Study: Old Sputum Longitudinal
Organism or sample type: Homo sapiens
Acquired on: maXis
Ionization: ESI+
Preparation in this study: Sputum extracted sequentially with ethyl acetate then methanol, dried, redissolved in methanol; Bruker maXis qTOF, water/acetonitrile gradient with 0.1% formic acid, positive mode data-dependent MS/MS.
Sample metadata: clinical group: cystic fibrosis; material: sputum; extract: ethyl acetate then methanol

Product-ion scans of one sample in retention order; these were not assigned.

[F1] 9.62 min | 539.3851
Peak,mass/charge,Intensity
1,179.1147,34
2,186.0043,31
3,256.2588,45
4,267.2581,71
5,284.2811,56
6,299.1618,70
7,311.2949,75
8,313.1775,100
9,536.4760,40
10,536.5738,34

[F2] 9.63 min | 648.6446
Peak,mass/charge,Intensity
1,96.0842,12
2,135.1167,13
3,144.0718,14
4,177.0835,11
5,186.1508,11
6,264.2642,100
7,265.2671,20
8,282.2749,31
9,340.6959,12
10,465.7965,13

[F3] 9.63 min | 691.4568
Peak,mass/charge,Intensity
1,72.0353,18
2,124.9938,17
3,143.0681,22
4,184.0663,100
5,185.0726,18
6,367.1384,19
7,452.7923,22
8,631.4258,21
9,688.4628,31
10,689.4308,21

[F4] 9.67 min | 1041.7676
Peak,mass/charge,Intensity
1,479.2683,9
2,519.2106,9
3,525.3587,100
4,526.3602,28
5,527.3624,12
6,539.3732,80
7,540.3727,27
8,541.3699,20
9,809.5718,9
10,816.6055,10

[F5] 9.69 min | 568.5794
Peak,mass/charge,Intensity
1,283.2599,41
2,284.2888,100
3,300.3624,17
4,311.2863,89
5,312.3223,48
6,313.3157,24
7,367.2183,19
8,549.2396,18
9,565.5995,27
10,566.6223,22

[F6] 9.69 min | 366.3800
Peak,mass/charge,Intensity
1,106.8859,22
2,109.0941,31
3,158.1456,20
4,183.1795,20
5,215.0464,18
6,240.2370,23
7,280.2666,23
8,284.2910,100
9,285.2917,19
10,310.3049,19

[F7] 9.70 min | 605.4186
Peak,mass/charge,Intensity
1,141.1611,43
2,193.0183,38
3,205.1897,38
4,208.0639,38
5,213.2093,36
6,340.2956,36
7,493.2717,52
8,545.3835,47
9,545.3920,100
10,603.4122,38

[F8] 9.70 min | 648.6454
Peak,mass/charge,Intensity
1,198.1798,30
2,200.1425,21
3,264.2657,100
4,265.2662,78
5,282.2720,36
6,392.1145,20
7,630.6119,34
8,632.5294,21
9,646.5054,21
10,646.5203,30

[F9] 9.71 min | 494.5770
Peak,mass/charge,Intensity
1,134.0779,74
2,238.0925,90
3,251.1325,66
4,253.1607,73
5,270.3095,64
6,290.1514,82
7,293.1346,68
8,299.3428,71
9,364.4367,65
10,492.5475,100

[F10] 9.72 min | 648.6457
Peak,mass/charge,Intensity
1,112.0861,10
2,213.9014,10
3,233.2667,10
4,252.2657,20
5,264.2643,100
6,265.2650,35
7,266.2833,12
8,283.2754,10
9,333.1730,10
10,391.3586,11

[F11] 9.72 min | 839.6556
Peak,mass/charge,Intensity
1,184.0673,100
2,185.0679,31
3,296.1775,14
4,297.0875,17
5,306.9879,14
6,652.5477,18
7,783.5375,15
8,835.5861,22
9,836.6034,19
10,837.6176,14

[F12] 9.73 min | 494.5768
Peak,mass/charge,Intensity
1,157.1416,85
2,181.0452,65
3,268.3002,69
4,334.9806,69
5,341.2362,94
6,350.2850,100
7,415.4722,82
8,439.8431,68
9,445.0574,72
10,492.5388,86

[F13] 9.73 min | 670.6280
Peak,mass/charge,Intensity
1,119.0758,100
2,139.0512,58
3,208.1301,60
4,239.2361,59
5,251.1516,62
6,282.2790,71
7,385.0869,60
8,402.9600,59
9,516.3630,64
10,539.3860,62

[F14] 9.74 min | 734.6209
Peak,mass/charge,Intensity
1,124.9899,11
2,147.0966,8
3,180.0934,7
4,184.0688,100
5,185.0732,6
6,339.2849,14
7,536.7832,7
8,592.5688,8
9,699.2100,12
10,731.9850,7

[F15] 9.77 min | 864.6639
Peak,mass/charge,Intensity
1,184.0667,39
2,516.3901,15
3,522.5213,44
4,523.5251,25
5,540.5320,100
6,541.5381,50
7,542.5370,20
8,603.5322,25
9,796.5942,14
10,862.6376,15

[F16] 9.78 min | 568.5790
Peak,mass/charge,Intensity
1,124.1127,15
2,223.8883,15
3,283.2584,35
4,284.2910,91
5,309.2299,14
6,311.2912,47
7,312.3226,100
8,325.1812,15
9,329.1710,39
10,507.2482,15

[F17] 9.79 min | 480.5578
Peak,mass/charge,Intensity
1,114.0962,56
2,209.0122,63
3,284.0497,100
4,305.0354,67
5,337.2417,54
6,339.2798,71
7,418.8079,69
8,419.3577,58
9,421.7935,93
10,459.1988,56

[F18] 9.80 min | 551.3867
Peak,mass/charge,Intensity
1,223.0555,9
2,261.1785,13
3,310.1682,9
4,311.1613,80
5,312.1684,14
6,313.1763,100
7,314.1756,20
8,375.0679,10
9,379.9424,9
10,408.1520,10

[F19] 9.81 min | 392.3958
Peak,mass/charge,Intensity
1,98.0582,66
2,107.0794,72
3,111.1108,56
4,128.1360,60
5,140.9154,61
6,148.9847,68
7,227.2237,58
8,238.2153,58
9,283.2723,56
10,331.2147,100

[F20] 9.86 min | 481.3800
Peak,mass/charge,Intensity
1,153.0506,32
2,220.0614,32
3,240.1351,33
4,242.8993,41
5,263.1937,100
6,264.1866,32
7,281.2032,59
8,312.1738,37
9,314.2107,32
10,339.2906,34

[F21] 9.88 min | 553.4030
Peak,mass/charge,Intensity
1,270.2732,25
2,311.1597,25
3,312.1677,19
4,313.1791,100
5,314.1800,55
6,315.1740,18
7,550.3828,14
8,550.6345,13
9,551.3665,13
10,551.6403,26

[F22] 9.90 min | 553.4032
Peak,mass/charge,Intensity
1,93.0485,16
2,261.2267,17
3,282.2889,19
4,311.1602,27
5,313.1775,100
6,314.1764,79
7,315.1816,24
8,520.5764,20
9,550.6257,49
10,551.6281,22

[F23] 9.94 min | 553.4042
Peak,mass/charge,Intensity
1,263.1934,7
2,313.1780,100
3,314.1805,26
4,315.1783,7

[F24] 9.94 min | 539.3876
Peak,mass/charge,Intensity
1,263.1938,11
2,264.1942,5
3,299.1604,100
4,300.1630,17
5,301.1593,7
6,313.1773,59
7,314.1807,16

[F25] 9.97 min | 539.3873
Peak,mass/charge,Intensity
1,267.2689,27
2,268.2673,23
3,286.2368,20
4,297.2026,44
5,298.2060,25
6,299.1613,97
7,300.1618,43
8,313.1764,100
9,314.1841,31
10,537.4327,15

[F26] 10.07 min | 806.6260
Peak,mass/charge,Intensity
1,184.0663,97
2,225.9261,29
3,269.2213,29
4,361.2689,100
5,361.3395,34
6,362.2762,52
7,447.3483,36
8,553.3925,63
9,749.5035,68
10,750.5176,33

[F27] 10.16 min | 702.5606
Peak,mass/charge,Intensity
1,173.0723,56
2,175.1152,24
3,184.0660,17
4,266.2749,21
5,339.2856,100
6,340.2935,47
7,341.2890,20
8,553.3912,37
9,554.3970,24
10,562.5337,26

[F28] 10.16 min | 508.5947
Peak,mass/charge,Intensity
1,142.9274,46
2,236.2291,93
3,244.2590,66
4,282.2680,60
5,348.3131,55
6,392.2476,45
7,408.7759,74
8,440.1714,54
9,506.5731,100
10,506.7095,62

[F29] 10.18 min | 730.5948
Peak,mass/charge,Intensity
1,144.0715,12
2,184.0694,30
3,307.2981,14
4,309.3040,23
5,339.2845,100
6,340.2862,24
7,392.2839,15
8,419.2347,12
9,590.5406,10
10,712.5848,11

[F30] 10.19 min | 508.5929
Peak,mass/charge,Intensity
1,165.0854,100
2,175.1030,66
3,248.2397,54
4,264.2639,69
5,339.3305,78
6,416.3474,86
7,437.3918,82
8,463.2485,57
9,471.7918,58
10,506.5217,88

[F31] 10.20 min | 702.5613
Peak,mass/charge,Intensity
1,173.0719,68
2,279.2614,12
3,313.1771,17
4,339.2856,100
5,341.2915,14
6,364.2602,14
7,553.3890,68
8,554.3881,12
9,555.3890,14
10,561.5327,23

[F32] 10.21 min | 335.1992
Peak,mass/charge,Intensity
1,148.9664,34
2,150.9650,21
3,167.0339,16
4,174.9582,18
5,178.9256,34
6,180.9241,24
7,184.9309,16
8,187.0173,16
9,196.9357,100
10,208.9345,16

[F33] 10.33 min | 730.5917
Peak,mass/charge,Intensity
1,121.0931,7
2,184.0661,38
3,297.0928,7
4,339.2844,100
5,340.2853,21
6,354.1564,7
7,390.2714,11
8,392.2857,11
9,393.2889,7
10,590.5571,10

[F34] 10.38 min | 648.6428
Peak,mass/charge,Intensity
1,121.0945,8
2,205.2437,8
3,211.0909,8
4,252.2658,16
5,264.2644,100
6,265.2679,25
7,282.2763,22
8,630.6353,9
9,645.5953,10
10,646.5461,10

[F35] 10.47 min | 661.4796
Peak,mass/charge,Intensity
1,145.1195,71
2,227.0818,89
3,402.3404,66
4,434.2605,67
5,489.3154,94
6,549.3342,100
7,601.4370,82
8,634.2563,75
9,658.4831,64
10,658.5210,81

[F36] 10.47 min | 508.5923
Peak,mass/charge,Intensity
1,161.1092,31
2,177.1256,34
3,236.2323,100
4,256.2674,37
5,264.2719,57
6,284.3211,35
7,381.8097,32
8,405.2428,31
9,413.1712,33
10,505.7791,37

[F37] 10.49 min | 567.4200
Peak,mass/charge,Intensity
1,263.1955,17
2,277.2068,10
3,311.2923,11
4,312.1634,9
5,313.1775,98
6,314.1777,17
7,315.1758,10
8,327.1939,100
9,328.1984,28
10,329.1902,8

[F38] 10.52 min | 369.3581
Peak,mass/charge,Intensity
1,110.0985,33
2,119.0783,32
3,129.0489,34
4,135.1102,53
5,147.1125,100
6,161.1292,53
7,175.1408,53
8,201.1578,32
9,229.1894,40
10,360.6876,34

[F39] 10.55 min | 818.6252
Peak,mass/charge,Intensity
1,184.0680,100
2,210.0007,6
3,211.2423,7
4,288.1938,6
5,383.2632,6
6,748.5297,7
7,759.5290,11
8,760.5375,11
9,762.5656,8
10,797.7018,6

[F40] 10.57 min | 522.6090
Peak,mass/charge,Intensity
1,107.0796,28
2,155.9991,35
3,167.0552,23
4,298.3460,23
5,312.1694,31
6,352.0339,33
7,376.4340,32
8,519.3790,23
9,520.2635,26
10,520.5786,100

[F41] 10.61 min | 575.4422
Peak,mass/charge,Intensity
1,137.0500,26
2,184.0557,28
3,189.1406,28
4,392.6624,29
5,408.2004,29
6,463.2992,100
7,464.3065,34
8,499.1926,29
9,558.7175,26
10,567.7263,26

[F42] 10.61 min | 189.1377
Peak,mass/charge,Intensity
1,50.9695,27
2,92.0398,24
3,147.0835,40
4,159.0888,48
5,162.1135,27
6,171.0866,23
7,172.1079,23
8,173.1008,80
9,174.1104,100
10,189.1343,64

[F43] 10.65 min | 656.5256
Peak,mass/charge,Intensity
1,177.1072,6
2,201.1033,6
3,207.0609,12
4,225.0705,100
5,226.0787,12
6,243.0778,11
7,251.1670,6
8,355.2074,9
9,363.2069,6
10,518.3488,6

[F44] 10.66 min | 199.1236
Peak,mass/charge,Intensity
1,100.0681,42
2,133.9742,43
3,156.0757,44
4,169.0713,60
5,173.1054,73
6,182.0870,45
7,183.0891,100
8,186.1069,75
9,187.0965,41
10,187.1300,43

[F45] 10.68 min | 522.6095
Peak,mass/charge,Intensity
1,185.0770,21
2,251.2612,15
3,282.2814,17
4,305.1390,16
5,354.1184,20
6,360.0396,19
7,412.2572,17
8,509.1847,16
9,519.8393,15
10,520.5772,100

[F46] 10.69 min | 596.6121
Peak,mass/charge,Intensity
1,107.0812,70
2,143.1344,65
3,213.9387,75
4,283.2544,100
5,311.2857,98
6,330.3384,72
7,339.3237,79
8,410.4294,78
9,563.2823,69
10,593.5354,69

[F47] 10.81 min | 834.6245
Peak,mass/charge,Intensity
1,184.0681,100
2,205.1382,43
3,221.0742,42
4,355.0582,72
5,361.2697,51
6,692.5992,40
7,747.4752,36
8,766.5723,39
9,768.5853,54
10,770.5748,52

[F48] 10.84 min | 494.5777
Peak,mass/charge,Intensity
1,133.0774,72
2,146.1110,80
3,270.3091,100
4,274.7974,75
5,294.0169,88
6,316.9211,80
7,368.6565,91
8,375.1637,75
9,412.2575,74
10,443.8064,75

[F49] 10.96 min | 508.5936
Peak,mass/charge,Intensity
1,139.9158,91
2,179.0721,75
3,271.2802,100
4,318.7972,88
5,358.8787,94
6,363.7962,86
7,377.1515,86
8,415.7963,97
9,424.3307,89
10,424.8186,77

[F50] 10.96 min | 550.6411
Peak,mass/charge,Intensity
1,68.9566,11
2,115.9569,10
3,121.8687,10
4,123.0356,12
5,144.8945,10
6,263.1958,11
7,268.2902,14
8,307.2111,11
9,313.1779,100
10,314.1804,19

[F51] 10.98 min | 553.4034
Peak,mass/charge,Intensity
1,133.0800,9
2,145.1173,9
3,311.3019,9
4,313.1773,100
5,314.1770,26
6,315.1768,17
7,550.6233,13
8,551.3541,11
9,551.4896,8
10,551.6241,10

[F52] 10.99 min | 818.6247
Peak,mass/charge,Intensity
1,184.0676,100
2,185.0684,12
3,186.0749,7
4,195.0026,8
5,199.0660,7
6,458.2999,7
7,587.3913,8
8,682.9738,7
9,759.5208,17
10,761.5272,13

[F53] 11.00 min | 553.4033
Peak,mass/charge,Intensity
1,133.0798,11
2,146.0895,8
3,231.9466,8
4,263.1900,13
5,264.2029,7
6,313.1767,100
7,314.1778,28
8,316.2170,8
9,441.9144,7
10,551.6351,15

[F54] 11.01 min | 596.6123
Peak,mass/charge,Intensity
1,223.1118,20
2,264.2566,19
3,265.2679,21
4,311.2927,90
5,312.2849,25
6,312.3243,100
7,313.3311,29
8,338.3421,19
9,340.3589,22
10,419.2271,21

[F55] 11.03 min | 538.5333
Peak,mass/charge,Intensity
1,160.1558,13
2,210.1032,12
3,215.1277,12
4,252.2622,22
5,264.2638,100
6,264.3007,12
7,265.2654,20
8,282.2804,30
9,283.2786,26
10,536.5793,20

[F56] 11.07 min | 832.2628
Peak,mass/charge,Intensity
1,149.0390,66
2,184.0657,67
3,281.0427,76
4,355.0629,97
5,356.0680,69
6,387.2916,58
7,429.1096,72
8,472.3560,65
9,651.5266,68
10,768.5885,100

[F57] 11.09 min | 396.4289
Peak,mass/charge,Intensity
1,106.1427,93
2,130.1533,93
3,142.9397,100
4,158.9675,95
5,198.1128,84
6,228.9388,93
7,314.7086,85
8,317.2762,98
9,341.3628,98
10,362.1617,95

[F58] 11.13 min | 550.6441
Peak,mass/charge,Intensity
1,133.0869,15
2,153.0533,14
3,190.1133,15
4,237.9669,14
5,247.0882,13
6,313.1782,100
7,314.1776,43
8,473.2895,13
9,494.9569,15
10,548.6120,23

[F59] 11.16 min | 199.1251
Peak,mass/charge,Intensity
1,139.9069,32
2,143.0805,27
3,169.0735,64
4,170.0812,42
5,181.0733,36
6,183.0811,55
7,184.1002,100
8,185.1062,64
9,187.1327,29
10,197.0953,34

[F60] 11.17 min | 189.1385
Peak,mass/charge,Intensity
1,115.0482,33
2,118.9587,58
3,130.0723,30
4,159.0865,77
5,160.0970,35
6,171.0866,100
7,173.0985,51
8,174.1082,69
9,185.0968,30
10,187.0917,32

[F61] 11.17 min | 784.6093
Peak,mass/charge,Intensity
1,184.0688,100
2,185.0696,8
3,279.0845,14
4,297.0936,12
5,298.0952,7
6,353.1580,10
7,361.2760,5
8,605.5504,5
9,641.5849,5
10,781.5490,5

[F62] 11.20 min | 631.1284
Peak,mass/charge,Intensity
1,46.0051,26
2,158.0880,20
3,233.2331,19
4,266.2805,100
5,269.3044,18
6,286.2988,18
7,400.2760,25
8,560.5035,44
9,561.5045,21
10,627.8992,18

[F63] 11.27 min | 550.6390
Peak,mass/charge,Intensity
1,141.9540,9
2,144.0740,11
3,282.2784,10
4,305.0977,9
5,313.1741,100
6,314.1541,10
7,314.1929,11
8,355.0742,10
9,547.5991,16
10,548.6027,17

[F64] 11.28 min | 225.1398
Peak,mass/charge,Intensity
1,118.9627,57
2,119.9521,61
3,144.0788,58
4,150.0526,64
5,181.0769,63
6,197.1042,83
7,200.0944,59
8,208.0970,63
9,209.0977,100
10,211.1457,77

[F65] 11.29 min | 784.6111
Peak,mass/charge,Intensity
1,184.0680,100
2,185.0712,8
3,297.0958,18
4,339.2808,6
5,353.1496,6
6,362.2849,6
7,421.3233,6
8,446.3480,5
9,726.5034,6
10,735.5241,5

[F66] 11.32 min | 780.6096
Peak,mass/charge,Intensity
1,164.0007,48
2,184.0685,99
3,241.1051,44
4,282.1912,40
5,297.0894,51
6,317.2965,38
7,353.1569,74
8,361.2635,100
9,725.5176,42
10,778.5632,48

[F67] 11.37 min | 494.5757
Peak,mass/charge,Intensity
1,146.1233,72
2,156.1306,77
3,178.9870,58
4,298.3437,60
5,308.9713,100
6,316.2881,58
7,351.0411,57
8,371.1713,95
9,375.8044,93
10,431.4506,67

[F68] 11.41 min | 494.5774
Peak,mass/charge,Intensity
1,132.9788,83
2,151.0192,82
3,155.0953,100
4,206.0939,83
5,284.2875,97
6,297.0679,67
7,365.1924,65
8,383.4441,82
9,445.7451,74
10,491.3154,73

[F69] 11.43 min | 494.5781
Peak,mass/charge,Intensity
1,110.0918,100
2,173.0740,86
3,177.1071,88
4,230.2559,93
5,248.1146,80
6,281.2933,75
7,295.1099,76
8,440.2388,98
9,480.8979,88
10,491.3377,86

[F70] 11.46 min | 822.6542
Peak,mass/charge,Intensity
1,164.1029,11
2,184.0664,100
3,241.1073,11
4,297.6754,12
5,392.2365,11
6,570.2696,11
7,742.6016,10
8,793.5338,12
9,819.5943,18
10,822.6496,12

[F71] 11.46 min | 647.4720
Peak,mass/charge,Intensity
1,216.1301,77
2,260.0668,63
3,264.2643,100
4,282.2752,71
5,357.3123,67
6,403.2390,69
7,475.0954,81
8,482.5442,76
9,537.7369,63
10,612.6136,71

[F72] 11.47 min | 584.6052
Peak,mass/charge,Intensity
1,133.0821,100
2,199.8132,71
3,213.0727,66
4,282.2785,68
5,321.1396,66
6,421.2460,59
7,472.3025,60
8,548.6074,80
9,565.4669,61
10,582.5673,96

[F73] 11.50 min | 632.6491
Peak,mass/charge,Intensity
1,159.1302,26
2,217.0873,28
3,219.1147,27
4,266.2786,100
5,290.1305,27
6,317.2186,28
7,357.2215,27
8,532.3474,26
9,563.4998,27
10,614.6122,37

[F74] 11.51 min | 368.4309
Peak,mass/charge,Intensity
1,134.0938,27
2,191.1484,46
3,227.1475,35
4,282.2748,34
5,296.1426,29
6,300.2343,27
7,324.3213,100
8,328.1003,36
9,350.1834,27
10,366.2156,23

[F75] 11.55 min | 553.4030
Peak,mass/charge,Intensity
1,193.0210,12
2,263.1932,12
3,309.1319,11
4,312.1756,15
5,313.1753,100
6,315.1734,12
7,355.0706,12
8,528.9384,11
9,550.6208,35
10,551.6267,32

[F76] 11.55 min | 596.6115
Peak,mass/charge,Intensity
1,158.0831,19
2,177.0437,14
3,236.9763,15
4,286.3007,14
5,311.2919,69
6,312.3236,100
7,313.3223,27
8,488.8229,13
9,570.3599,14
10,594.5100,21

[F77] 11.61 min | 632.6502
Peak,mass/charge,Intensity
1,205.1527,34
2,215.1340,32
3,255.2257,35
4,266.2804,100
5,268.2966,83
6,331.9756,31
7,378.2187,32
8,447.2465,32
9,540.2038,35
10,614.6201,39

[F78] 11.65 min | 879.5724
Peak,mass/charge,Intensity
1,70.9603,4
2,184.0650,9
3,214.1206,11
4,214.2458,9
5,215.1178,11
6,217.0997,100
7,218.1037,11
8,608.4854,4
9,810.5984,6
10,811.6172,5

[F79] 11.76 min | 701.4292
Peak,mass/charge,Intensity
1,133.0833,30
2,184.0661,37
3,247.7979,33
4,253.0656,100
5,254.0671,30
6,285.2811,32
7,339.2916,32
8,453.7720,31
9,562.5043,31
10,685.4349,49

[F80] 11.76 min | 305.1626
Peak,mass/charge,Intensity
1,113.0532,100
2,116.0576,27
3,134.9476,25
4,155.0358,35
5,175.0214,30
6,248.1425,30
7,257.0688,26
8,260.1362,34
9,291.1718,26
10,303.1498,31

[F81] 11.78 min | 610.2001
Peak,mass/charge,Intensity
1,149.0361,29
2,221.0803,67
3,239.0856,68
4,285.0068,40
5,299.0592,33
6,355.0671,100
7,356.0661,79
8,357.0661,29
9,415.0431,25
10,489.0471,31

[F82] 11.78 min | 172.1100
Peak,mass/charge,Intensity
1,115.0465,40
2,128.0540,31
3,145.0703,55
4,155.0540,48
5,156.0728,100
6,159.0827,38
7,159.0985,34
8,160.0947,73
9,168.0724,50
10,170.0884,38

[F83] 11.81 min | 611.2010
Peak,mass/charge,Intensity
1,239.0872,57
2,281.0377,43
3,285.0032,46
4,299.0565,33
5,355.0644,100
6,356.0689,61
7,357.0661,33
8,369.2406,35
9,400.9850,30
10,415.0312,37

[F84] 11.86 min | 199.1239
Peak,mass/charge,Intensity
1,89.0429,45
2,145.0694,37
3,162.8211,44
4,168.9582,39
5,169.0726,100
6,170.0879,64
7,172.1143,47
8,182.0938,75
9,183.0888,48
10,185.1144,52

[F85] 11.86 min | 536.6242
Peak,mass/charge,Intensity
1,187.9278,28
2,226.9462,26
3,267.2648,26
4,282.2754,100
5,284.2847,32
6,288.9261,30
7,299.3009,33
8,302.2899,26
9,311.2943,25
10,534.5912,26

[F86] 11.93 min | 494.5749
Peak,mass/charge,Intensity
1,116.9813,67
2,120.9788,79
3,158.9576,78
4,166.1614,83
5,189.0150,100
6,211.1062,89
7,257.1877,70
8,346.9456,84
9,431.9925,65
10,492.4439,78

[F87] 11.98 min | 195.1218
Peak,mass/charge,Intensity
1,104.0218,97
2,110.0984,94
3,118.0448,75
4,120.0725,89
5,121.0258,89
6,121.0840,100
7,150.1263,97
8,164.1417,75
9,178.0629,91
10,181.0883,88

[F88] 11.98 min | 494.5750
Peak,mass/charge,Intensity
1,109.0923,100
2,179.1711,72
3,202.8599,79
4,264.2975,73
5,366.0194,68
6,386.1971,68
7,437.2441,61
8,443.1422,93
9,448.0517,89
10,492.4646,83

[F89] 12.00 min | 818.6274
Peak,mass/charge,Intensity
1,124.0995,19
2,184.0688,100
3,208.0008,19
4,230.1505,16
5,755.5593,16
6,759.5434,24
7,760.5308,16
8,761.5375,19
9,768.5812,20
10,815.6471,17

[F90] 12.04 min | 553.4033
Peak,mass/charge,Intensity
1,55.0028,8
2,98.0546,10
3,263.1981,18
4,285.3398,7
5,299.0602,7
6,313.1786,100
7,314.1837,21
8,428.8482,7
9,550.6268,27
10,551.6332,14

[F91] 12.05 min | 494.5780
Peak,mass/charge,Intensity
1,97.0935,100
2,146.1142,97
3,153.1202,95
4,223.0831,95
5,246.1390,86
6,310.8039,73
7,358.1717,83
8,360.2343,78
9,482.2534,68
10,492.3458,73

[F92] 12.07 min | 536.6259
Peak,mass/charge,Intensity
1,104.9940,28
2,118.1205,27
3,133.0780,24
4,189.8039,28
5,234.0886,26
6,282.2775,100
7,283.1493,33
8,283.2833,29
9,290.0777,27
10,336.6912,23

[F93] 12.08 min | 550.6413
Peak,mass/charge,Intensity
1,133.0826,12
2,149.0848,15
3,285.0037,15
4,285.2926,14
5,313.1764,100
6,331.9694,16
7,340.1279,16
8,377.2183,13
9,478.3638,14
10,548.6174,39

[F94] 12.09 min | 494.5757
Peak,mass/charge,Intensity
1,90.9152,71
2,139.0676,85
3,291.1353,69
4,326.1761,60
5,367.0815,81
6,385.2235,81
7,413.7991,71
8,416.8075,54
9,433.3414,96
10,450.3532,100

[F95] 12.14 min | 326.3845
Peak,mass/charge,Intensity
1,105.0304,74
2,125.1233,67
3,183.0879,93
4,186.2214,97
5,234.0909,74
6,279.0888,100
7,280.1467,95
8,306.7265,88
9,309.2019,67
10,311.2379,70

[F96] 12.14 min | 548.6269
Peak,mass/charge,Intensity
1,115.1036,100
2,123.0842,70
3,184.0746,86
4,189.1515,76
5,249.2097,81
6,273.3157,98
7,313.1726,86
8,507.3781,76
9,529.3962,84
10,546.6096,75

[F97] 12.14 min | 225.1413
Peak,mass/charge,Intensity
1,114.9478,32
2,142.0561,31
3,169.0848,33
4,183.0882,35
5,195.0992,36
6,200.1481,36
7,208.1092,47
8,210.1112,100
9,211.1163,34
10,225.1375,95

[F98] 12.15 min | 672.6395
Peak,mass/charge,Intensity
1,133.0776,100
2,179.1146,86
3,192.1293,87
4,256.2342,92
5,282.2787,83
6,305.2335,78
7,345.1907,95
8,381.3125,98
9,441.4087,97
10,670.4797,81

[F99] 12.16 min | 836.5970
Peak,mass/charge,Intensity
1,184.0672,31
2,185.0685,29
3,207.9952,39
4,355.0711,34
5,747.4897,59
6,768.5868,100
7,769.5818,32
8,834.5912,52
9,834.6500,31
10,836.5959,37

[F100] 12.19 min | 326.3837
Peak,mass/charge,Intensity
1,83.8835,81
2,123.9311,84
3,167.1758,100
4,186.2161,78
5,187.2192,100
6,190.8987,97
7,245.8761,95
8,282.1752,91
9,306.2008,83
10,324.1955,81

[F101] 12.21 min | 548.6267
Peak,mass/charge,Intensity
1,133.0824,100
2,177.1013,86
3,205.0959,75
4,209.0440,88
5,260.8862,79
6,286.2743,95
7,390.3443,77
8,496.8091,80
9,545.3912,77
10,546.5843,96

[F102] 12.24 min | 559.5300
Peak,mass/charge,Intensity
1,133.0800,48
2,187.0315,42
3,208.1272,44
4,255.2291,72
5,269.2395,67
6,283.7281,40
7,526.5304,49
8,556.5562,94
9,557.3436,45
10,557.5577,100

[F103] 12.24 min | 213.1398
Peak,mass/charge,Intensity
1,84.9034,68
2,115.0589,58
3,130.0584,60
4,158.0872,92
5,186.0871,100
6,186.2406,71
7,195.0832,62
8,196.0987,98
9,200.1342,57
10,211.1207,61

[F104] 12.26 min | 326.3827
Peak,mass/charge,Intensity
1,98.9746,85
2,194.9805,62
3,198.1212,69
4,237.1083,67
5,244.8820,57
6,280.1603,100
7,300.1697,64
8,317.0565,64
9,320.9582,59
10,324.2209,89

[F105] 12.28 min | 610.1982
Peak,mass/charge,Intensity
1,117.0887,38
2,133.0799,71
3,143.1014,38
4,221.0798,35
5,222.1531,39
6,239.0921,57
7,355.0698,100
8,433.2747,35
9,475.7506,35
10,607.5082,38

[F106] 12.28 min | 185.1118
Peak,mass/charge,Intensity
1,105.0610,66
2,116.9676,67
3,126.9632,72
4,144.0693,38
5,167.0651,47
6,168.0747,65
7,169.0641,40
8,170.0882,96
9,171.0950,100
10,183.0955,41

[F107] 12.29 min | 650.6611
Peak,mass/charge,Intensity
1,173.0950,27
2,217.1786,26
3,264.2629,100
4,265.2660,40
5,266.2831,24
6,274.1682,27
7,282.2695,30
8,560.0490,26
9,632.6302,23
10,648.4376,24

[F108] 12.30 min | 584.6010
Peak,mass/charge,Intensity
1,133.0820,34
2,141.0827,28
3,161.1113,27
4,201.1225,31
5,233.0077,29
6,281.3026,26
7,394.2357,36
8,432.2428,31
9,548.5916,46
10,584.5950,100

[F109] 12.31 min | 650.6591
Peak,mass/charge,Intensity
1,200.1334,23
2,209.7656,21
3,219.0850,23
4,264.2661,100
5,266.2874,45
6,271.1450,21
7,282.2711,27
8,348.2125,22
9,632.6315,63
10,632.6926,23

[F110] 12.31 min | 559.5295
Peak,mass/charge,Intensity
1,178.1063,33
2,218.0937,48
3,258.1958,35
4,314.1992,33
5,335.8208,41
6,361.2029,36
7,416.3875,33
8,470.9359,45
9,556.5628,55
10,557.5584,100

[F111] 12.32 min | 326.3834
Peak,mass/charge,Intensity
1,163.8735,82
2,186.2157,86
3,226.1202,94
4,228.1412,87
5,267.1634,74
6,268.2571,66
7,282.3117,69
8,285.2678,81
9,324.1698,77
10,324.3489,100

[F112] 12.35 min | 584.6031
Peak,mass/charge,Intensity
1,158.9627,76
2,179.1091,79
3,184.0750,76
4,205.1417,68
5,298.3391,61
6,302.2938,65
7,459.2510,65
8,558.7140,100
9,561.5958,68
10,582.3787,88

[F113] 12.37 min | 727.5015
Peak,mass/charge,Intensity
1,148.1145,20
2,184.0708,13
3,307.2961,27
4,308.3077,14
5,337.2703,26
6,339.2891,100
7,340.2879,36
8,392.2923,32
9,588.5358,14
10,590.5577,16

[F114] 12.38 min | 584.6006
Peak,mass/charge,Intensity
1,133.0779,59
2,173.0771,48
3,257.1338,37
4,383.2040,43
5,421.2309,43
6,457.2834,40
7,497.3241,40
8,520.2410,39
9,548.6060,64
10,549.6118,100

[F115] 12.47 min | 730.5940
Peak,mass/charge,Intensity
1,184.0668,11
2,289.2799,12
3,308.2868,10
4,337.2704,9
5,337.7275,8
6,339.2848,100
7,340.2866,26
8,392.2885,35
9,589.5452,10
10,728.4897,12

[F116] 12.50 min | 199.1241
Peak,mass/charge,Intensity
1,100.0661,39
2,115.8562,39
3,131.0677,42
4,140.0523,50
5,152.0259,43
6,152.0627,49
7,169.0723,61
8,170.0889,57
9,184.1049,69
10,185.1103,100

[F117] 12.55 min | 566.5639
Peak,mass/charge,Intensity
1,124.0752,20
2,166.0844,20
3,214.0879,19
4,236.2342,50
5,237.2370,27
6,264.2664,100
7,265.2696,24
8,282.2773,36
9,362.2337,19
10,447.2806,20

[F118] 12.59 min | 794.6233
Peak,mass/charge,Intensity
1,184.0688,100
2,185.0755,10
3,491.3123,8
4,589.5590,9
5,605.5460,9
6,606.5597,7
7,733.5043,10
8,735.5294,25
9,736.5464,16
10,792.5886,13
